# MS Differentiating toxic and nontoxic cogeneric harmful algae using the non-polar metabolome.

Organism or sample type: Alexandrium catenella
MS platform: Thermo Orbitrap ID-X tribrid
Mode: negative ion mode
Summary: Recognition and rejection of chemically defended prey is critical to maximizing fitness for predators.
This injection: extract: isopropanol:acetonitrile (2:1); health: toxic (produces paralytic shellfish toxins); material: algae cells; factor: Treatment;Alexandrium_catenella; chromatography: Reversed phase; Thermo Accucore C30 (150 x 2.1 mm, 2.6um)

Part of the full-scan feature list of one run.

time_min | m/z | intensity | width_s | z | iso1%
7.28 | 1425.900 | 8.7e4 | 3 | - | -
7.30 | 1433.944 | 3.3e5 | 3 | 1 | 111
7.31 | 1139.799 | 1.0e5 | 4 | 1 | 83
7.32 | 1383.928 | 4.6e5 | 4 | 1 | 93
7.32 | 1067.736 | 1.2e5 | 3 | 1 | 64
7.32 | 1461.026 | 9.1e4 | 3 | - | -
7.33 | 776.434 | 9.8e4 | 5 | - | -
7.34 | 1062.820 | 2.7e5 | 4 | 1 | 66
7.35 | 941.688 | 1.2e5 | 3 | 1 | 54
7.35 | 1371.056 | 1.2e5 | 4 | 1 | 91
7.38 | 1409.944 | 1.8e5 | 3 | 1 | 100
7.38 | 391.001 | 1.4e5 | 36 | - | -
7.38 | 316.948 | 1.2e5 | 14 | - | -
7.38 | 501.036 | 1.0e5 | 20 | - | -
7.39 | 1570.077 | 1.4e5 | 3 | 1 | 89
7.39 | 1039.796 | 1.0e5 | 4 | 1 | 102
7.40 | 1213.867 | 1.1e5 | 4 | 1 | 71
7.41 | 1688.118 | 1.0e5 | 3 | 1 | 81
7.42 | 1553.964 | 9.0e4 | 2 | 1 | 101
7.43 | 1569.980 | 1.1e5 | 8 | - | -
7.43 | 231.932 | 1.7e5 | 5 | - | -
7.45 | 967.704 | 2.4e5 | 4 | 1 | 69
7.46 | 1552.011 | 1.4e5 | 6 | - | -
7.47 | 1570.983 | 1.1e5 | 8 | - | -
7.48 | 1474.038 | 8.3e4 | 3 | 1 | 99
7.49 | 1588.086 | 2.1e5 | 4 | 1 | 96
7.50 | 1411.959 | 3.3e5 | 4 | 1 | 90
7.51 | 1453.932 | 2.9e5 | 4 | 1 | 99
7.54 | 1488.054 | 2.4e5 | 3 | 1 | 70
7.54 | 950.433 | 1.9e5 | 3 | 1 | 44
7.55 | 158.975 | 1.5e5 | 4 | - | -
7.55 | 1635.167 | 8.8e4 | 4 | 1 | 96
7.59 | 1598.108 | 1.1e5 | 4 | 1 | 93
7.61 | 351.008 | 1.0e5 | 8 | - | -
7.62 | 368.999 | 1.1e5 | 34 | - | -
7.62 | 1399.966 | 1.0e5 | 4 | 1 | 97
7.62 | 593.082 | 1.0e5 | 12 | - | -
7.64 | 995.735 | 1.8e5 | 4 | - | -
7.65 | 1435.993 | 1.9e5 | 5 | 1 | 96
7.65 | 969.720 | 1.2e5 | 4 | 1 | 74
7.68 | 351.008 | 8.0e4 | 9 | - | -
7.69 | 1616.116 | 3.2e5 | 3 | 1 | 121
7.69 | 1502.069 | 1.3e5 | 4 | 1 | 96
7.70 | 1439.991 | 8.4e4 | 3 | 1 | 99
7.75 | 995.735 | 2.8e5 | 6 | 1 | 80
7.75 | 1021.751 | 2.1e5 | 6 | 1 | 73
7.76 | 303.057 | 9.3e4 | 6 | - | -
7.78 | 1516.085 | 8.2e4 | 5 | 1 | 107
7.83 | 158.975 | 9.5e4 | 6 | - | -
7.83 | 319.002 | 8.1e4 | 11 | - | -
7.84 | 1427.998 | 2.7e5 | 4 | 1 | 87
7.85 | 593.082 | 8.4e4 | 6 | - | -
7.85 | 452.923 | 8.1e4 | 3 | - | -
7.86 | 384.935 | 8.6e4 | 6 | - | -
7.87 | 351.008 | 9.1e4 | 4 | - | -
7.88 | 363.024 | 9.2e4 | 42 | - | -
7.91 | 921.719 | 3.5e5 | 6 | 1 | 58
7.91 | 303.057 | 1.0e5 | 8 | - | -
7.93 | 895.704 | 1.2e5 | 5 | 1 | 56
7.95 | 257.052 | 2.8e5 | 8 | - | -
7.96 | 401.005 | 8.5e4 | 17 | - | -
7.99 | 473.005 | 1.3e5 | 20 | - | -
7.99 | 465.018 | 1.1e5 | 158 | - | -
7.99 | 351.008 | 1.0e5 | 7 | - | -
8.01 | 1390.007 | 1.2e5 | 4 | 1 | 102
8.02 | 158.975 | 9.5e4 | 6 | - | -
8.02 | 593.082 | 9.5e4 | 6 | - | -
8.02 | 1688.084 | 8.0e4 | 3 | - | -
8.04 | 218.989 | 9.1e4 | 20 | - | -
8.07 | 1227.861 | 1.4e5 | 5 | 1 | 90
8.10 | 194.989 | 8.8e4 | 42 | - | -
8.10 | 497.025 | 8.6e4 | 44 | - | -
8.11 | 1456.029 | 2.6e5 | 4 | 1 | 85
8.12 | 218.989 | 8.6e4 | 9 | - | -
8.12 | 176.998 | 7.9e4 | 112 | - | -
8.13 | 351.008 | 9.0e4 | 7 | - | -
8.15 | 479.091 | 2.0e5 | 21 | 1 | 22
8.15 | 437.043 | 1.1e5 | 22 | - | -
8.16 | 317.018 | 9.0e4 | 11 | - | -
8.17 | 1075.798 | 1.2e5 | 4 | 1 | 89
8.18 | 341.004 | 2.1e5 | 162 | - | -
8.18 | 291.008 | 1.7e5 | 120 | - | -
8.19 | 323.013 | 1.6e5 | 117 | - | -
8.19 | 276.992 | 1.2e5 | 42 | - | -
8.21 | 316.948 | 2.9e5 | 9 | - | -
8.21 | 423.007 | 1.7e5 | 154 | - | -
8.21 | 384.935 | 1.2e5 | 6 | - | -
8.21 | 351.008 | 9.0e4 | 3 | - | -
8.22 | 401.005 | 9.9e4 | 23 | - | -
8.22 | 383.014 | 8.3e4 | 8 | - | -
8.26 | 975.766 | 1.2e5 | 6 | 1 | 63
8.27 | 949.751 | 3.2e5 | 6 | 1 | 77
8.31 | 923.735 | 7.9e4 | 5 | 1 | 85
8.33 | 209.004 | 8.6e4 | 76 | - | -
8.35 | 397.889 | 1.2e5 | 9 | - | -
8.35 | 533.043 | 9.7e4 | 82 | - | -
8.36 | 351.008 | 1.1e5 | 6 | - | -
8.36 | 844.595 | 9.9e4 | 7 | 1 | 57
8.36 | 373.010 | 2.0e5 | 173 | - | -
8.36 | 308.998 | 1.5e5 | 120 | - | -
8.36 | 593.082 | 8.8e4 | 6 | - | -
8.37 | 368.999 | 1.0e5 | 33 | - | -
8.38 | 384.935 | 2.0e5 | 4 | - | -
8.38 | 437.023 | 1.5e5 | 146 | - | -
8.38 | 811.464 | 8.1e4 | 4 | - | -
8.39 | 316.948 | 3.2e5 | 9 | - | -
8.39 | 452.923 | 1.6e5 | 4 | - | -
8.39 | 353.004 | 1.2e5 | 35 | - | -
8.39 | 158.975 | 9.6e4 | 5 | - | -
8.47 | 875.735 | 2.6e5 | 4 | 1 | 54
8.47 | 849.719 | 1.1e5 | 5 | - | -
8.51 | 226.995 | 1.3e5 | 59 | - | -
8.53 | 844.595 | 1.7e5 | 6 | 1 | 60
8.53 | 1011.571 | 1.3e5 | 3 | 1 | 66
8.53 | 811.464 | 1.3e5 | 3 | - | -
8.53 | 816.564 | 1.1e5 | 3 | - | -
8.53 | 765.483 | 1.1e5 | 3 | - | -
8.53 | 975.533 | 1.0e5 | 3 | - | -
8.53 | 351.008 | 9.3e4 | 7 | - | -
8.55 | 248.996 | 8.0e4 | 94 | - | -
8.56 | 180.989 | 8.8e4 | 74 | - | -
8.57 | 241.011 | 1.2e5 | 73 | - | -
8.57 | 561.036 | 8.8e4 | 134 | - | -
8.58 | 637.010 | 8.4e4 | 56 | - | -
8.58 | 520.911 | 8.1e4 | 3 | - | -
8.62 | 242.987 | 8.9e4 | 157 | - | -
8.62 | 1181.876 | 8.9e4 | 5 | 1 | 78
8.63 | 358.994 | 1.5e5 | 151 | - | -
8.63 | 218.989 | 9.8e4 | 25 | - | -
8.64 | 405.017 | 1.7e5 | 162 | - | -
8.64 | 483.009 | 1.1e5 | 149 | - | -
8.66 | 401.005 | 1.1e5 | 16 | - | -
8.66 | 244.986 | 8.5e4 | 17 | - | -
8.66 | 383.014 | 8.3e4 | 7 | - | -
8.67 | 391.001 | 1.7e5 | 149 | - | -
8.68 | 469.030 | 1.4e5 | 150 | - | -
8.68 | 451.002 | 9.3e4 | 91 | - | -
8.70 | 419.032 | 1.6e5 | 74 | - | -
8.71 | 449.023 | 9.5e4 | 117 | - | -
8.73 | 192.989 | 1.4e5 | 129 | - | -
8.74 | 1029.814 | 9.3e4 | 3 | - | -
8.74 | 565.011 | 9.3e4 | 25 | - | -
8.75 | 593.082 | 8.8e4 | 8 | - | -
8.75 | 351.008 | 8.8e4 | 6 | - | -
8.79 | 452.923 | 3.6e5 | 4 | - | -
8.79 | 520.911 | 1.6e5 | 3 | - | -
8.79 | 158.975 | 1.0e5 | 11 | - | -
8.79 | 442.894 | 8.7e4 | 3 | - | -
8.79 | 588.897 | 7.8e4 | 2 | - | -
8.80 | 384.935 | 3.8e5 | 7 | - | -
8.80 | 306.919 | 8.9e4 | 3 | - | -
8.80 | 236.996 | 8.3e4 | 118 | - | -
8.83 | 180.973 | 4.0e5 | 32 | - | -
8.83 | 387.026 | 1.4e5 | 123 | - | -
8.83 | 194.989 | 8.7e4 | 36 | - | -
8.84 | 257.052 | 2.7e5 | 9 | - | -
8.85 | 345.104 | 4.7e5 | 11 | 1 | 10
8.86 | 300.098 | 1.0e5 | 11 | - | -
8.88 | 903.766 | 2.2e5 | 6 | 1 | 65
8.89 | 877.751 | 1.1e5 | 5 | 1 | 57
8.93 | 405.071 | 1.6e5 | 12 | - | -
8.93 | 305.023 | 9.2e4 | 32 | - | -
8.94 | 359.065 | 1.0e5 | 10 | - | -
8.94 | 383.014 | 9.6e4 | 11 | - | -
8.94 | 351.008 | 9.1e4 | 13 | - | -
8.95 | 273.017 | 1.1e5 | 67 | - | -
8.95 | 447.028 | 9.7e4 | 139 | - | -
8.96 | 487.020 | 1.6e5 | 142 | - | -
8.96 | 401.005 | 8.4e4 | 9 | - | -
8.97 | 531.027 | 1.0e5 | 7 | - | -
8.98 | 316.948 | 4.6e5 | 22 | - | -
8.98 | 306.919 | 1.4e5 | 18 | - | -
8.98 | 254.987 | 1.0e5 | 67 | - | -
8.98 | 238.932 | 1.0e5 | 19 | - | -
8.98 | 368.999 | 8.9e4 | 9 | - | -
8.98 | 220.984 | 8.7e4 | 71 | - | -
8.99 | 384.935 | 4.5e5 | 19 | - | -
8.99 | 386.989 | 8.5e4 | 77 | - | -
8.99 | 262.995 | 8.4e4 | 15 | - | -
9.01 | 551.034 | 1.0e5 | 46 | - | -
9.02 | 374.906 | 1.4e5 | 8 | - | -
9.02 | 578.868 | 9.3e4 | 6 | - | -
9.03 | 656.885 | 1.1e5 | 6 | - | -
9.04 | 397.010 | 8.4e4 | 28 | - | -
9.04 | 1061.909 | 8.0e4 | 3 | 1 | 76
9.11 | 383.014 | 8.3e4 | 12 | - | -
9.12 | 555.007 | 8.9e4 | 114 | - | -
9.13 | 615.008 | 8.1e4 | 141 | - | -
9.14 | 295.001 | 8.0e4 | 32 | - | -
9.15 | 341.145 | 1.5e5 | 38 | - | -
9.15 | 615.045 | 8.9e4 | 79 | - | -
9.15 | 401.005 | 7.9e4 | 3 | - | -
9.15 | 335.013 | 7.8e4 | 92 | - | -
9.17 | 283.001 | 1.3e5 | 35 | - | -
9.17 | 501.036 | 1.1e5 | 164 | - | -
9.17 | 515.016 | 1.0e5 | 116 | - | -
9.18 | 408.992 | 1.0e5 | 35 | - | -
9.18 | 351.008 | 9.2e4 | 12 | - | -
9.19 | 320.998 | 8.8e4 | 87 | - | -
9.20 | 588.897 | 2.7e5 | 7 | - | -
9.20 | 442.894 | 2.0e5 | 7 | - | -
9.20 | 510.882 | 1.7e5 | 7 | - | -
9.21 | 520.911 | 3.5e5 | 8 | - | -
9.21 | 158.975 | 1.9e5 | 17 | - | -
9.21 | 656.885 | 1.5e5 | 5 | - | -
9.21 | 505.011 | 1.4e5 | 152 | - | -
9.21 | 578.868 | 1.4e5 | 7 | - | -
9.21 | 403.001 | 8.9e4 | 110 | - | -
9.22 | 646.856 | 1.0e5 | 5 | - | -
9.23 | 440.998 | 1.3e5 | 101 | - | -
9.25 | 268.986 | 9.7e4 | 35 | - | -
9.26 | 1666.961 | 1.0e5 | 14 | - | -
9.28 | 376.985 | 1.1e5 | 86 | - | -
9.28 | 455.014 | 1.5e5 | 165 | - | -
9.28 | 337.029 | 1.2e5 | 120 | - | -
9.28 | 303.057 | 9.4e4 | 5 | - | -
9.29 | 180.973 | 3.8e5 | 7 | - | -
9.29 | 345.104 | 3.5e5 | 7 | 1 | 10
9.29 | 257.052 | 2.1e5 | 6 | - | -
9.29 | 479.091 | 1.6e5 | 6 | - | -
9.29 | 226.995 | 1.1e5 | 35 | - | -
9.29 | 565.047 | 9.0e4 | 175 | - | -
9.29 | 517.011 | 7.9e4 | 83 | - | -
9.29 | 359.065 | 7.9e4 | 13 | - | -
9.30 | 437.043 | 1.1e5 | 8 | - | -
9.30 | 194.989 | 8.6e4 | 31 | - | -
9.30 | 521.138 | 8.3e4 | 6 | - | -
9.30 | 300.098 | 8.3e4 | 8 | - | -
9.31 | 355.019 | 2.0e5 | 76 | - | -
9.31 | 351.008 | 8.2e4 | 5 | - | -
9.32 | 259.002 | 1.5e5 | 144 | - | -
9.32 | 326.988 | 1.0e5 | 64 | - | -
9.33 | 204.989 | 1.5e5 | 90 | - | -
9.34 | 319.002 | 8.3e4 | 22 | - | -
9.35 | 537.018 | 1.2e5 | 150 | - | -
9.35 | 583.038 | 1.1e5 | 82 | - | -
9.35 | 383.014 | 8.2e4 | 22 | - | -
9.38 | 269.002 | 7.8e4 | 72 | - | -
9.39 | 697.048 | 8.5e4 | 38 | - | -
9.39 | 296.997 | 8.1e4 | 14 | - | -
9.39 | 351.008 | 7.9e4 | 3 | - | -
9.40 | 645.035 | 7.8e4 | 45 | - | -
9.40 | 197.963 | 8.5e4 | 33 | - | -
9.41 | 365.004 | 9.1e4 | 38 | - | -
9.41 | 661.030 | 8.8e4 | 86 | - | -
9.41 | 485.005 | 7.8e4 | 92 | - | -
9.42 | 519.027 | 1.3e5 | 122 | - | -
9.42 | 451.039 | 1.2e5 | 109 | - | -
9.42 | 433.012 | 1.1e5 | 93 | - | -
9.44 | 619.020 | 1.1e5 | 163 | - | -
9.44 | 356.998 | 8.6e4 | 15 | - | -
9.45 | 569.022 | 1.3e5 | 81 | - | -
9.45 | 435.007 | 1.1e5 | 85 | - | -
9.45 | 579.027 | 1.0e5 | 78 | - | -
9.45 | 665.042 | 9.2e4 | 65 | - | -
9.47 | 368.999 | 1.0e5 | 29 | - | -
9.51 | 551.037 | 1.4e5 | 28 | 1 | 33
9.54 | 413.005 | 7.9e4 | 28 | - | -
9.56 | 257.052 | 1.7e5 | 8 | - | -
9.57 | 363.024 | 9.1e4 | 25 | - | -
9.58 | 597.017 | 8.6e4 | 130 | - | -
9.62 | 368.999 | 9.6e4 | 23 | - | -
9.65 | 315.007 | 1.0e5 | 115 | - | -
9.66 | 601.029 | 1.2e5 | 136 | - | -
9.66 | 711.027 | 8.7e4 | 106 | - | -
9.67 | 547.022 | 1.1e5 | 61 | - | -
9.67 | 647.052 | 9.3e4 | 82 | - | -
9.67 | 581.022 | 9.0e4 | 19 | 2 | 38
9.67 | 733.030 | 8.8e4 | 35 | - | -
9.69 | 300.992 | 1.1e5 | 114 | - | -
9.70 | 633.036 | 1.0e5 | 84 | - | -
9.74 | 651.026 | 8.1e4 | 70 | - | -
9.74 | 415.001 | 7.9e4 | 81 | - | -
9.75 | 431.012 | 1.2e5 | 22 | - | -
9.75 | 401.005 | 9.4e4 | 57 | - | -
9.76 | 643.039 | 8.6e4 | 102 | - | -
9.77 | 250.995 | 1.1e5 | 65 | - | -
9.78 | 370.994 | 1.1e5 | 40 | - | -
9.80 | 351.008 | 9.4e4 | 25 | - | -
9.84 | 775.040 | 8.2e4 | 37 | - | -
9.85 | 523.002 | 9.0e4 | 86 | - | -
9.85 | 351.008 | 8.9e4 | 12 | - | -
9.85 | 452.998 | 8.9e4 | 83 | - | -
9.86 | 533.006 | 8.5e4 | 77 | - | -
9.86 | 605.004 | 7.9e4 | 64 | - | -
9.87 | 593.082 | 2.1e5 | 47 | - | -
9.89 | 350.988 | 1.1e5 | 27 | - | -
9.89 | 415.021 | 8.4e4 | 20 | - | -
9.90 | 467.014 | 1.1e5 | 4 | - | -
9.90 | 356.998 | 8.9e4 | 7 | - | -
9.91 | 418.996 | 9.3e4 | 42 | - | -
9.91 | 529.031 | 8.6e4 | 65 | - | -
9.97 | 1566.967 | 9.5e4 | 51 | - | -
10.00 | 368.999 | 8.7e4 | 6 | - | -
10.01 | 701.023 | 8.7e4 | 73 | - | -
10.05 | 368.999 | 8.8e4 | 31 | - | -
10.17 | 549.018 | 8.1e4 | 143 | - | -
10.18 | 679.057 | 8.2e4 | 10 | - | -
10.29 | 218.989 | 1.1e5 | 36 | - | -
10.29 | 233.005 | 8.7e4 | 91 | - | -
10.46 | 1365.976 | 1.8e5 | 312 | - | -
10.46 | 173.435 | 7.9e4 | 20 | - | -
10.50 | 316.948 | 4.2e5 | 41 | - | -
10.54 | 661.068 | 8.3e4 | 107 | - | -
10.55 | 645.056 | 9.9e4 | 33 | - | -
10.76 | 238.995 | 8.7e4 | 22 | - | -
10.78 | 1466.973 | 9.8e4 | 10 | - | -
10.82 | 401.005 | 8.1e4 | 13 | - | -
10.89 | 774.799 | 9.2e4 | 56 | - | -
10.90 | 298.996 | 8.2e4 | 19 | - | -
10.90 | 173.435 | 7.8e4 | 9 | - | -
10.92 | 659.071 | 1.1e5 | 110 | - | -
10.96 | 639.126 | 8.5e4 | 23 | - | -
10.98 | 173.435 | 8.6e4 | 10 | - | -
11.00 | 578.868 | 3.9e5 | 96 | - | -
11.03 | 840.790 | 1.3e5 | 65 | - | -
11.04 | 595.082 | 8.5e4 | 97 | - | -
11.05 | 510.882 | 3.6e5 | 93 | - | -
11.06 | 512.879 | 1.3e5 | 71 | - | -
11.07 | 374.906 | 2.1e5 | 106 | - | -
11.11 | 638.824 | 9.5e4 | 82 | - | -
11.16 | 611.095 | 9.8e4 | 59 | - | -
11.17 | 695.031 | 8.4e4 | 7 | - | -
11.18 | 500.853 | 1.1e5 | 43 | - | -
11.19 | 173.435 | 8.1e4 | 18 | - | -
11.20 | 401.005 | 8.3e4 | 17 | - | -
11.21 | 570.836 | 8.0e4 | 96 | - | -
11.25 | 568.839 | 1.5e5 | 86 | - | -
11.26 | 643.059 | 9.7e4 | 30 | - | -
11.26 | 625.110 | 9.6e4 | 79 | - | -
11.29 | 629.043 | 8.5e4 | 46 | - | -
11.30 | 716.841 | 1.2e5 | 84 | - | -
11.32 | 238.932 | 1.2e5 | 95 | - | -
11.32 | 706.812 | 1.1e5 | 83 | - | -
11.33 | 704.815 | 1.5e5 | 68 | - | -
11.33 | 609.098 | 1.0e5 | 59 | - | -
11.33 | 623.113 | 9.9e4 | 53 | - | -
11.35 | 442.894 | 3.1e5 | 101 | - | -
11.36 | 173.435 | 9.1e4 | 18 | - | -
11.38 | 714.844 | 3.5e5 | 87 | - | -
11.41 | 356.998 | 8.6e4 | 10 | - | -
11.42 | 646.856 | 3.5e5 | 91 | - | -
11.43 | 581.526 | 8.3e4 | 75 | - | -
11.49 | 580.865 | 1.3e5 | 75 | - | -
11.49 | 908.777 | 8.8e4 | 62 | - | -
11.50 | 782.831 | 3.0e5 | 83 | - | -
11.54 | 636.827 | 1.5e5 | 87 | - | -
11.54 | 657.075 | 1.1e5 | 44 | - | -
11.55 | 772.802 | 1.4e5 | 87 | - | -
11.55 | 648.853 | 1.3e5 | 87 | - | -
11.57 | 444.891 | 1.1e5 | 100 | - | -
11.60 | 673.087 | 8.6e4 | 67 | - | -
11.61 | 784.828 | 1.1e5 | 64 | - | -
11.62 | 173.436 | 9.0e4 | 8 | - | -
11.64 | 306.919 | 1.8e5 | 105 | - | -
11.64 | 631.040 | 1.0e5 | 22 | - | -
11.66 | 850.819 | 2.5e5 | 64 | - | -
11.68 | 1054.781 | 1.1e5 | 8 | - | -
11.69 | 918.806 | 1.8e5 | 61 | - | -
11.69 | 986.794 | 1.5e5 | 8 | - | -
11.70 | 685.864 | 8.9e4 | 16 | - | -
11.70 | 852.816 | 8.5e4 | 18 | - | -
11.71 | 213.015 | 8.9e4 | 24 | - | -
11.72 | 787.846 | 1.4e5 | 6 | - | -
11.72 | 821.840 | 1.2e5 | 6 | 1 | 40
11.72 | 889.827 | 1.0e5 | 6 | - | -
11.72 | 273.017 | 9.4e4 | 11 | - | -
11.72 | 447.027 | 9.3e4 | 6 | - | -
11.72 | 997.826 | 8.5e4 | 7 | - | -
11.72 | 651.871 | 8.4e4 | 7 | - | -
11.72 | 759.368 | 8.1e4 | 6 | - | -
11.73 | 758.866 | 3.0e5 | 7 | - | -
11.73 | 1268.773 | 1.2e5 | 6 | - | -
11.73 | 276.992 | 1.0e5 | 9 | - | -
11.73 | 226.995 | 1.0e5 | 12 | - | -
11.73 | 753.852 | 1.0e5 | 8 | - | -
11.73 | 861.349 | 1.0e5 | 4 | 2 | 159
11.73 | 1059.796 | 9.9e4 | 4 | - | -
11.73 | 1093.790 | 9.7e4 | 3 | - | -
11.73 | 827.356 | 8.8e4 | 5 | - | -
11.73 | 719.858 | 8.2e4 | 9 | - | -
11.73 | 895.343 | 7.9e4 | 4 | - | -
11.74 | 1132.798 | 2.5e5 | 6 | 1 | 17
11.74 | 844.595 | 1.8e5 | 2 | 1 | 51
11.74 | 1011.571 | 1.2e5 | 3 | - | -
11.74 | 855.833 | 1.0e5 | 7 | - | -
11.74 | 740.847 | 9.7e4 | 8 | - | -
11.74 | 1234.780 | 9.7e4 | 4 | - | -
11.74 | 351.008 | 9.6e4 | 6 | - | -
11.74 | 672.859 | 8.9e4 | 8 | - | -
11.74 | 449.023 | 8.7e4 | 10 | - | -
11.74 | 368.999 | 8.7e4 | 17 | - | -
11.74 | 305.023 | 8.4e4 | 13 | - | -
11.74 | 811.464 | 8.4e4 | 3 | - | -
11.74 | 808.834 | 8.2e4 | 11 | - | -
11.74 | 1540.722 | 7.8e4 | 3 | - | -
11.75 | 996.823 | 4.6e5 | 7 | - | -
11.75 | 962.829 | 1.9e5 | 6 | - | -
11.75 | 1166.792 | 1.2e5 | 5 | - | -
11.75 | 622.891 | 1.2e5 | 7 | - | -
